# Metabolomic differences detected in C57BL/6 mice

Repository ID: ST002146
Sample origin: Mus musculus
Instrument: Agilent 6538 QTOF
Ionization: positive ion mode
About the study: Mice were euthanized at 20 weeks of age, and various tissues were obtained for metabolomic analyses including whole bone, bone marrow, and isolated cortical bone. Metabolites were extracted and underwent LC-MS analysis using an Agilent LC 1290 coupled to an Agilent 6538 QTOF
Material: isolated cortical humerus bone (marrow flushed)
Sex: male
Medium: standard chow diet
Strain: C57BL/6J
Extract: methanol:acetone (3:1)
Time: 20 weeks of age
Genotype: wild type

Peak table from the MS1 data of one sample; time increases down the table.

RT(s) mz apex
287 852.476 2.1e3
287 813.505 1.8e3
287 754.437 1.6e3
288 790.527 7.9e3
288 724.516 7.6e3
288 830.495 6.4e3
288 814.527 6.1e3
288 413.070 4.7e3
288 509.080 4.6e3
288 750.535 4.2e3
288 487.100 4.1e3
288 828.482 3.9e3
288 265.031 3.6e3
288 281.005 3.3e3
288 185.162 3.0e3
288 495.216 2.9e3
288 810.492 2.7e3
288 249.058 2.6e3
288 804.483 2.6e3
288 909.535 2.2e3
288 449.138 1.7e3
289 353.223 8.1e3
289 788.514 6.6e3
289 793.542 6.4e3
289 471.122 5.0e3
289 802.472 4.5e3
289 354.977 3.5e3
289 178.140 1.6e3
289 951.471 1.5e3
291 768.544 8.1e3
291 113.105 7.8e3
291 712.388 7.2e3
291 482.139 6.7e3
291 248.142 6.6e3
291 305.203 6.4e3
291 194.010 6.4e3
291 766.531 6.2e3
291 262.163 5.8e3
291 339.003 4.5e3
291 239.099 4.0e3
291 532.138 3.9e3
291 726.530 3.0e3
291 508.029 2.6e3
291 899.609 2.2e3
291 895.583 1.9e3
291 923.613 1.9e3
292 807.416 7.7e3
292 189.072 7.7e3
292 338.247 5.9e3
292 740.517 5.8e3
292 742.525 5.4e3
292 460.158 5.3e3
292 454.150 4.7e3
292 205.093 4.5e3
292 159.086 4.4e3
292 418.993 4.1e3
292 244.148 3.9e3
292 704.409 3.6e3
292 395.063 3.1e3
292 320.164 3.1e3
292 700.519 2.9e3
292 337.142 2.8e3
292 143.070 2.8e3
292 403.206 2.7e3
292 897.592 1.8e3
292 728.547 1.7e3
292 754.561 1.4e3
293 438.173 7.0e3
293 194.127 4.8e3
293 740.507 4.7e3
293 744.545 4.7e3
293 403.017 4.0e3
293 387.044 2.9e3
293 448.092 2.1e3
293 408.193 1.7e3
293 701.928 1.5e3
295 414.698 8.3e3
295 301.049 7.4e3
295 453.164 5.6e3
295 251.132 5.2e3
295 480.247 4.2e3
295 784.476 3.9e3
295 432.115 3.7e3
295 177.042 3.6e3
295 317.023 3.4e3
295 410.135 3.2e3
295 474.146 2.4e3
295 605.216 2.4e3
295 696.420 1.3e3
296 152.021 6.6e3
296 716.515 3.4e3
296 845.404 3.2e3
296 464.278 3.1e3
296 736.396 2.8e3
296 117.056 2.5e3
296 437.234 2.3e3
296 397.139 2.3e3
296 604.207 2.0e3
296 718.528 1.7e3
296 210.194 1.5e3
297 210.043 8.4e3
297 149.055 8.4e3
297 419.278 7.0e3
297 378.207 6.2e3
297 420.247 5.1e3
297 367.056 4.8e3
297 728.406 3.6e3
297 632.231 3.0e3
297 489.113 3.0e3
297 344.177 2.5e3
297 198.125 2.3e3
297 745.551 2.1e3
297 616.234 1.9e3
297 702.536 1.5e3
299 263.093 9.6e3
299 451.160 7.0e3
299 242.153 3.7e3
299 168.111 3.7e3
299 187.102 3.3e3
299 296.175 3.2e3
299 215.134 2.9e3
299 106.062 2.7e3
299 603.284 2.5e3
299 401.295 2.4e3
299 224.107 2.2e3
299 393.323 1.9e3
299 279.148 1.8e3
300 599.378 7.3e3
300 213.119 7.2e3
300 277.135 6.2e3
300 370.235 5.6e3
300 361.203 4.0e3
300 156.135 3.9e3
300 186.109 3.7e3
300 305.154 3.2e3
300 470.292 2.8e3
300 587.306 2.8e3
300 293.166 2.0e3
300 699.397 1.9e3
302 347.287 9.2e3
302 126.124 9.1e3
302 585.369 8.7e3
302 112.109 8.1e3
302 473.140 7.6e3
302 143.078 6.6e3
302 407.224 6.3e3
302 206.115 6.1e3
302 356.223 5.5e3
302 240.241 5.3e3
302 306.170 4.8e3
302 458.295 4.0e3
302 268.148 3.8e3
302 153.086 3.8e3
302 110.067 3.3e3
302 567.990 3.0e3
302 508.303 2.3e3
302 271.960 2.1e3
302 298.136 2.1e3
302 178.080 2.0e3
303 376.970 7.6e3
303 360.998 6.6e3
303 441.323 3.9e3
303 268.268 3.8e3
303 287.932 3.5e3
303 198.121 3.5e3
303 238.223 3.1e3
303 243.090 3.1e3
303 392.943 3.0e3
303 540.207 2.9e3
303 348.286 2.6e3
303 460.262 2.5e3
303 495.123 2.1e3
303 332.947 2.0e3
303 557.357 1.3e3
304 173.199 8.7e3
304 521.331 8.5e3
304 307.254 8.1e3
304 420.989 7.8e3
304 399.006 6.9e3
304 245.950 6.9e3
304 338.190 6.6e3
304 405.017 6.0e3
304 214.222 5.6e3
304 245.220 5.3e3
304 596.028 4.1e3
304 436.965 3.6e3
304 627.979 3.6e3
304 598.212 3.2e3
304 367.150 3.0e3
304 414.981 2.9e3
304 530.030 2.8e3
304 590.023 2.8e3
304 514.311 2.7e3
304 501.255 2.6e3
304 583.957 2.3e3
304 216.094 2.2e3
304 787.050 2.0e3
304 685.313 2.0e3
304 203.929 1.9e3
304 273.172 1.9e3
